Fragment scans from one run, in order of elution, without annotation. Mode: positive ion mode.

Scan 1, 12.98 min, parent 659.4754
INTENSE: 303.232,149.060 | MODERATE: 285.222,257.227,275.238,321.243,304.237,163.076,247.168,191.105,177.092,219.139,233.153,205.122

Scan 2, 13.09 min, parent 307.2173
INTENSE: 121.064,161.097 | MODERATE: 147.081,159.081,107.049,187.112,173.095,71.049,109.100,203.142,69.069,93.070,201.132,131.085

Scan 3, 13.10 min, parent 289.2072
INTENSE: 121.065,161.096,159.081,147.079 | MODERATE: 107.049,173.096,187.115,175.112,69.071,201.129,145.100,71.049,215.142,174.099

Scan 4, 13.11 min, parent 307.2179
INTENSE: 121.065 | MODERATE: 159.082,161.098,107.049,147.082,187.113,173.095,71.048,215.142,69.070,201.128,145.065,119.086,203.144

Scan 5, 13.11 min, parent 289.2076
INTENSE: 121.065,159.080,161.097 | MODERATE: 147.081,107.049,187.113,173.095,201.127,215.144,69.069,145.100,145.065,122.067,109.104

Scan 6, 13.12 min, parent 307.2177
INTENSE: 121.065 | MODERATE: 159.080,161.096,147.081,107.050,187.114,173.096,71.050,145.066,69.070,201.128,215.145,203.143,127.112

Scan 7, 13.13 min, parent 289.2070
INTENSE: 121.065,159.082,161.097 | MODERATE: 147.080,107.049,187.113,173.099,215.144,201.129,145.067,71.049,69.068,145.103,127.113

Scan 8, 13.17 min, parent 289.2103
INTENSE: 121.065,161.097,147.080 | MODERATE: 159.083,187.112,107.049,173.097,145.099,145.063,69.072,93.068,187.139,71.050,105.072

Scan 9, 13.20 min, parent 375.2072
INTENSE: 67.053,95.050,293.188,83.048,292.205,197.130,209.127,113.097 | MODERATE: 302.189,173.135,201.127,109.036,145.115,149.135

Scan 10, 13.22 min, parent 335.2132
INTENSE: 83.048 | MODERATE: 105.070,171.117,173.132,273.180 | FAINT: 121.102,145.100,109.102,95.085,131.085,177.090,299.201,143.082,169.102

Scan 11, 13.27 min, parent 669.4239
INTENSE: 317.211 | MODERATE: 299.201,271.205,318.214,217.160,83.049,335.220 | FAINT: 300.206,272.208,243.139,189.163,319.217,253.192,259.168

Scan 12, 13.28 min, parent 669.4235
INTENSE: 317.211 | MODERATE: 299.201,271.206,318.215,83.049,217.160 | FAINT: 335.220,300.207,272.208,243.137,259.167,189.164,187.076,189.093

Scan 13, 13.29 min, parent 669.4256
INTENSE: 317.212 | MODERATE: 299.201,271.206,318.213,83.049,217.159 | FAINT: 335.222,300.204,272.208,189.164,243.139,253.194,259.168,189.092

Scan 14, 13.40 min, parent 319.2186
INTENSE: 105.070,145.102,187.148 | MODERATE: 143.085,131.086,171.117,83.048,199.150,71.048,109.100,91.054,95.086,157.103,185.130

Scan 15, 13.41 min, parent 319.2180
INTENSE: 105.070,145.101,131.086,187.148,143.086 | MODERATE: 171.117,157.101,199.147,71.049,91.055,185.133,133.100,109.101,69.070

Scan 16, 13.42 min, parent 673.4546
INTENSE: 273.221,301.216,319.226 | MODERATE: 255.211,274.225,320.231,302.218 | FAINT: 145.100,131.085,256.213,199.148,127.113,143.085,159.115

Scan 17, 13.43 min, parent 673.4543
INTENSE: 273.221,301.216,319.227 | MODERATE: 255.210,274.225,302.219,320.231 | FAINT: 131.085,256.214,145.102,127.112,199.148

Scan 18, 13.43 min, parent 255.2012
INTENSE: 143.086,131.087,157.101 | MODERATE: 129.070,171.117,145.101,69.069,199.148,142.076,128.062,144.090,132.090,185.132 | FAINT: 158.107

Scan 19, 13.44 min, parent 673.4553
INTENSE: 273.221,301.216,319.226 | MODERATE: 255.211,274.225,302.219,320.230 | FAINT: 131.085,145.102,256.214,199.148,127.111

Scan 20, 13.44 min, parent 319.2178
INTENSE: 105.070,145.101,131.086,187.149,143.085 | MODERATE: 171.117,157.101,199.148,71.049,91.054,69.070,133.101,159.116,127.112

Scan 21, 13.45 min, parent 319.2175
INTENSE: 105.070,145.101,131.086,143.086 | MODERATE: 187.148,171.117,157.101,199.149,71.049,91.055,133.100,159.117,185.131,69.070

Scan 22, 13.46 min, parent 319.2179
INTENSE: 105.070,145.101,131.085,143.085,187.148 | MODERATE: 171.118,199.148,157.101,91.055,71.049,159.117,133.101,185.134,69.069

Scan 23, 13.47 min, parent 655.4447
INTENSE: 273.221,301.216,319.227 | MODERATE: 255.212,274.224,302.219,320.232 | FAINT: 145.103,131.087,256.211,199.150,127.111,171.115,159.113

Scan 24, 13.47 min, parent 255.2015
INTENSE: 143.085,131.086,157.100 | MODERATE: 129.070,145.102,171.117,199.148,69.069,185.132,128.062,144.087,142.079 | FAINT: 91.054,105.069

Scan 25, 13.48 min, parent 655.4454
INTENSE: 273.221,301.215,319.228 | MODERATE: 255.210,274.225,302.220,320.228 | FAINT: 256.211,131.086,145.103,199.147,127.115,143.085,187.145

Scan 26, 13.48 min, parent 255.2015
INTENSE: 143.086,131.086 | MODERATE: 157.102,129.070,171.118,145.101,69.070,199.151,142.078,144.089,185.132,91.054 | FAINT: 117.072,128.061

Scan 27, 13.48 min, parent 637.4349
INTENSE: 273.222,301.215 | MODERATE: 255.210,319.226,274.224,302.220,145.101,131.086 | FAINT: 256.214,320.229,127.109,171.116,187.144,199.153

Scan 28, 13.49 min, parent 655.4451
INTENSE: 273.221,301.217,319.227 | MODERATE: 255.213,274.226,320.230,302.220,145.101 | FAINT: 256.214,131.086,199.150,127.112,187.148,171.118

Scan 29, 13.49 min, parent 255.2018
INTENSE: 143.086,131.085,157.101 | MODERATE: 129.069,171.118,145.101,69.070,199.149,128.061,144.087,142.079,91.056 | FAINT: 117.070,185.136

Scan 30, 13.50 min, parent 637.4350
INTENSE: 273.222,301.216 | MODERATE: 255.210,319.231,274.226,302.218,145.101 | FAINT: 199.150,127.110,131.087,143.088,256.218,187.153,159.115

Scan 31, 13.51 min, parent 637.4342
INTENSE: 273.221,301.217 | MODERATE: 319.224,255.210,274.224,302.220,145.102 | FAINT: 131.088,127.114,320.227,187.148,199.145,256.219,171.118

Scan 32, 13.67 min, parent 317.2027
INTENSE: 105.070,145.102,131.085,143.086 | MODERATE: 187.150,171.118,91.054,157.101,199.149,71.049,127.112,185.133,159.118,69.069

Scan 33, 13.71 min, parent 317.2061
INTENSE: 105.070,145.102,131.086 | MODERATE: 143.085,187.150,171.118,157.101,91.056,199.149,185.131,159.116,71.049,127.112,133.102

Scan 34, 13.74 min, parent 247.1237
INTENSE: 135.081 | MODERATE: 117.070,81.034,107.085,133.065,105.073,107.045,119.088,147.076,136.084,145.100 | FAINT: 131.084,93.071,142.094

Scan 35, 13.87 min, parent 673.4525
INTENSE: 301.219,273.221,619.434 | MODERATE: 620.436,255.211,637.452,655.444,319.230,274.226,302.214,299.201,320.229,656.459,621.446

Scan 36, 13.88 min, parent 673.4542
INTENSE: 301.217,273.221,619.432 | MODERATE: 620.435,255.209,655.460,302.218,319.227,637.444,274.226,638.460,283.210,656.462,145.100

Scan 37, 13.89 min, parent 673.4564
INTENSE: 619.435,301.217,273.223 | MODERATE: 620.433,255.214,655.457,637.442,319.228,302.219,656.449,145.102,274.225,283.199,638.453

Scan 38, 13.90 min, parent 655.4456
INTENSE: 273.223,619.438,301.217,620.445,637.440,255.210,655.453 | MODERATE: 638.441,302.222,145.102,274.225,199.150,601.426,302.269

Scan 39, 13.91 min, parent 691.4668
INTENSE: 619.434,301.215,273.219 | MODERATE: 620.433,637.448,319.227,255.210,302.224,638.443,299.195,601.413,274.221 | FAINT: 655.464,283.205

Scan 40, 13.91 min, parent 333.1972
INTENSE: 315.197 | MODERATE: 316.197,127.112,71.049,147.080,297.180,317.209,147.044,175.074,187.081,109.102 | FAINT: 199.149,149.096,123.114

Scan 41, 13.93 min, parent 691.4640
INTENSE: 619.433,301.215,273.221 | MODERATE: 620.438,637.446,319.222,302.218,255.213,638.435,621.442,655.449,274.226,601.434,299.203

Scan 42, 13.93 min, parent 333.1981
INTENSE: 315.195 | MODERATE: 127.112,297.184,316.203,189.087,187.080,71.050 | FAINT: 147.042,173.137,241.127,109.102,175.075,317.208,81.067

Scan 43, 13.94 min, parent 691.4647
INTENSE: 301.215,619.436,273.219 | MODERATE: 620.433,637.454,255.210,319.227,302.221,638.448,601.431,274.224,145.100,299.197,231.145

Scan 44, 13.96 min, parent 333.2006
INTENSE: 315.195 | MODERATE: 127.113,316.199,297.186,187.077,147.043,188.080,71.048,241.122 | FAINT: 149.093,173.064,317.210,227.107,149.129

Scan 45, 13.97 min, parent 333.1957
INTENSE: 315.194 | MODERATE: 316.202,127.110,71.048,175.071,187.078,297.188,147.041,188.080 | FAINT: 189.089,109.103,229.118,183.117,241.120

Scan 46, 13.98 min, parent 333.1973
INTENSE: 315.196 | MODERATE: 316.202,127.112,188.083,297.185,187.076,175.074,71.046,229.123 | FAINT: 69.069,161.100,147.045,159.116,109.103

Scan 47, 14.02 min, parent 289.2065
INTENSE: 177.089 | MODERATE: 159.084,163.077,191.105,178.092 | FAINT: 137.061,131.084,145.065,160.087,123.042,179.130,107.087,110.105,95.092

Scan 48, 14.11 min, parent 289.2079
INTENSE: 177.092 | MODERATE: 159.078,191.105,163.080,137.065,145.064 | FAINT: 178.096,107.086,187.146,131.090,81.067,119.083,173.126,83.047

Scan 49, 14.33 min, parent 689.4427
INTENSE: 299.202 | MODERATE: 317.218,300.201,281.193,301.214,273.220 | FAINT: 318.211,301.264,243.141,319.222,235.136,297.181,236.153,282.180

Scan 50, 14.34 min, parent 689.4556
INTENSE: 299.201 | MODERATE: 317.210,301.214,300.200,319.224,281.192,235.128,243.144,273.223 | FAINT: 335.218,318.214,635.419,178.092,297.182

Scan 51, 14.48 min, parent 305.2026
INTENSE: 137.061,123.045 | MODERATE: 109.065,109.100,138.060,93.068,149.054 | FAINT: 83.091,163.077,69.069,121.102,73.062,107.052,147.116

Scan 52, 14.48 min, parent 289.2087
INTENSE: 177.092 | MODERATE: 163.077,159.084,191.112,178.091 | FAINT: 137.064,160.087,93.069,131.086,133.100,145.063,146.110,123.054,159.115

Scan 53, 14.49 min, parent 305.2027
INTENSE: 137.061,123.044 | MODERATE: 163.074,109.063,81.069,175.075 | FAINT: 135.118,138.062,105.072,131.087,79.052,177.094,83.047,95.086

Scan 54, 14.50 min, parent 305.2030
INTENSE: 137.060 | MODERATE: 123.044,163.073,109.101,109.068,138.062,71.049,81.071 | FAINT: 121.099,177.095,107.085,175.078,203.157,161.060

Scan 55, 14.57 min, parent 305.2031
INTENSE: 137.061,177.090,203.107 | MODERATE: 175.075,69.070,123.046,163.076,217.119,109.101,157.065,189.092,161.062,91.055,191.106

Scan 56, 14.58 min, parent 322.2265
INTENSE: 137.061 | MODERATE: 177.092,203.114,123.041,231.140,175.080,163.076,205.111,189.091,93.071,81.073,109.101,123.116,217.121

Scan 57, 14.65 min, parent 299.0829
INTENSE: 284.065 | MODERATE: 119.090,205.188,134.115,256.070,81.068,256.198,93.070,107.079

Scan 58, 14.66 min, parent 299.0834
INTENSE: 284.067,256.068,256.099 | MODERATE: 109.100,79.053,149.123,257.074,143.082

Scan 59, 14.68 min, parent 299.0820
INTENSE: 284.067,185.130 | MODERATE: 95.085,119.090,165.011

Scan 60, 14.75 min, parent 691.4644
INTENSE: 301.215,619.432,273.222 | MODERATE: 620.447,255.213,637.438,319.225,302.213,601.421,638.458,320.225,283.210,145.098,637.529

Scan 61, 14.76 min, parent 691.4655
INTENSE: 619.436,301.214 | MODERATE: 620.440,273.224,319.226,255.211,637.447,274.221,601.422,302.213,283.208,638.438 | FAINT: 145.103,320.231

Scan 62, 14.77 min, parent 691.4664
INTENSE: 619.440,301.214,273.221 | MODERATE: 620.442,637.444,319.227,255.209,302.219,274.227,601.421,638.456,283.206 | FAINT: 256.215,621.441

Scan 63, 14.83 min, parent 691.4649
INTENSE: 301.216,619.438,273.221 | MODERATE: 620.437,637.444,255.211,319.226,302.221,638.458,601.423,274.222,283.206 | FAINT: 655.446,320.229

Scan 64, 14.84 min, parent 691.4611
INTENSE: 619.432,301.217,273.220 | MODERATE: 620.434,255.212,319.228,637.445,638.441,302.216,601.421,274.224 | FAINT: 283.207,621.440,320.225

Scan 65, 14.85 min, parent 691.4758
INTENSE: 619.438,301.217,273.223 | MODERATE: 620.438,319.225,637.443,255.209,302.221,638.452,274.227,601.425,283.204,320.227,621.426

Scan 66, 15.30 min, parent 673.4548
INTENSE: 655.450 | MODERATE: 301.214,673.461,637.445,656.462,273.219,255.210,638.452,619.413,299.209,199.148,319.217,189.083,274.223

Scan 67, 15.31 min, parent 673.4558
INTENSE: 655.460,673.462,637.443,656.459 | MODERATE: 301.218,273.221,638.456,319.223,255.210,619.424,145.103,637.603 | FAINT: 317.194,274.220

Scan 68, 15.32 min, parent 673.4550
INTENSE: 655.453,301.215 | MODERATE: 656.460,637.450,273.223,638.457,255.211,145.107,319.229,657.462,302.222,317.198 | FAINT: 199.150,620.438

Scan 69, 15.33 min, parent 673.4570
INTENSE: 655.459 | MODERATE: 656.459,637.450,301.214,638.455,273.223,619.441,657.458 | FAINT: 145.101,255.214,319.222,274.223,131.084,199.152

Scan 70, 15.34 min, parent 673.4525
INTENSE: 655.455 | MODERATE: 637.446,301.213,656.465,273.223,638.446,255.206,657.468,619.439,131.088,302.223 | FAINT: 245.154,636.471,105.071

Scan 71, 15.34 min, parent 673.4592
INTENSE: 655.455 | MODERATE: 301.222,656.460,637.453,273.223,255.213,638.455,317.218,657.463 | FAINT: 637.542,299.194,302.214,619.453,319.226

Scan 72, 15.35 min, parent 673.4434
INTENSE: 655.449,656.464 | MODERATE: 637.450,273.218,301.218,638.460,255.209,319.218 | FAINT: 245.160,657.466,619.419,337.236,145.097,146.102

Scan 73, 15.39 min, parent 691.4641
INTENSE: 301.217,273.222,319.231 | MODERATE: 302.217,255.213,337.223 | FAINT: 320.227,299.194,638.445,145.102,275.227,131.086,274.224,256.227

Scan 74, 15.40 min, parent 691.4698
INTENSE: 301.215,273.222 | MODERATE: 319.227,255.207,302.224,320.227 | FAINT: 274.223,637.451,337.229,131.081,256.216,259.167,257.217,672.441

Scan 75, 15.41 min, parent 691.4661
INTENSE: 301.214,319.229 | MODERATE: 273.220,302.222,320.237,255.211 | FAINT: 274.218,145.098,256.209,303.221,337.243,299.197,317.214,657.512

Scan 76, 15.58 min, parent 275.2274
INTENSE: 95.086,121.064,107.049 | MODERATE: 105.071,145.102,93.070,69.069,81.070,159.118,161.131,257.227,107.086,121.101,131.087

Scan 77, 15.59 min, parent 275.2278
INTENSE: 121.065,95.086,107.049,145.100,81.069,107.084 | MODERATE: 161.134,105.071,257.225,93.071,201.161,109.102,131.085,121.098

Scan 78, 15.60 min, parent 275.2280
INTENSE: 95.085,121.064,105.069,107.051,107.085,145.101 | MODERATE: 81.070,93.071,161.134,131.084,109.102,69.069,257.225,159.117

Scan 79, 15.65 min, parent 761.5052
INTENSE: 303.231,285.222 | MODERATE: 363.254,257.227,304.235,345.241,149.058,364.250,286.223,191.105 | FAINT: 219.132,233.155,247.171,258.228

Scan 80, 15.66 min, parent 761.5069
INTENSE: 303.231,285.222 | MODERATE: 363.251,257.229,304.236,286.228,149.060 | FAINT: 163.076,345.242,179.105,219.135,233.151,205.123,364.259

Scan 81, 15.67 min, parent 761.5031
INTENSE: 303.232,285.221 | MODERATE: 363.252,257.225,286.220,304.233,149.059,364.257,247.169 | FAINT: 207.134,345.246,219.138,191.107,233.150

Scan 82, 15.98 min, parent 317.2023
INTENSE: 83.049 | MODERATE: 105.070,187.145,271.208,145.100,91.054,159.119,233.157,125.094,175.108,109.104,157.100,147.120,107.090

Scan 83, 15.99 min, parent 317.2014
INTENSE: 83.049 | MODERATE: 187.147,105.071,215.144,299.199,271.199,125.097,147.116,119.083,159.117,95.084,109.100,131.086,145.102

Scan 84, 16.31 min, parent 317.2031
INTENSE: 187.077 | MODERATE: 173.060,299.198,205.088,131.084 | FAINT: 188.081,81.068,201.085,199.155,69.071,105.072,206.093,300.195,133.078

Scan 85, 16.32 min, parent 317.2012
INTENSE: 187.075 | MODERATE: 299.203,205.086,173.060 | FAINT: 188.079,143.084,300.205,201.096,133.100,81.070,105.071,129.071,191.072,109.098

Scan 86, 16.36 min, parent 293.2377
INTENSE: 147.116,149.131,189.164,107.085,133.102,121.100,81.070,95.085,109.102,135.117,93.070 | MODERATE: 105.068,119.084,187.146

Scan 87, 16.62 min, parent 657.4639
INTENSE: 621.451,301.219,622.454 | MODERATE: 273.224,255.211,303.225,639.457,604.438,285.218,257.226,603.443,149.065,639.516,640.454

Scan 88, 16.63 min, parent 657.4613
INTENSE: 621.453 | MODERATE: 622.450,301.218,273.223,639.452,255.211,303.228,603.443,285.223,149.059,604.435,302.221,145.100,274.217

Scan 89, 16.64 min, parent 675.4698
INTENSE: 621.449,273.220 | MODERATE: 301.216,622.455,255.208,303.230,603.439,604.439,302.216,319.221,256.207,257.232,274.218,275.230

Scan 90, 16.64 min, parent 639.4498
INTENSE: 621.450 | MODERATE: 622.457,639.457,273.220,301.216,303.232,603.442,255.214,257.228,145.101,285.227,274.220,623.450,604.446

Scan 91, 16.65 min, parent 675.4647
INTENSE: 621.449,622.454 | MODERATE: 273.220,301.215,303.235,603.443,255.211,257.223,302.220,604.442,623.453,639.474,274.223 | FAINT: 285.217

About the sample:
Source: Eremophila cuneifolia
Mass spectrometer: micrOTOF-Q II
Material: leaf extract
Phylogenetic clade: h11
Setting: eremean
Study: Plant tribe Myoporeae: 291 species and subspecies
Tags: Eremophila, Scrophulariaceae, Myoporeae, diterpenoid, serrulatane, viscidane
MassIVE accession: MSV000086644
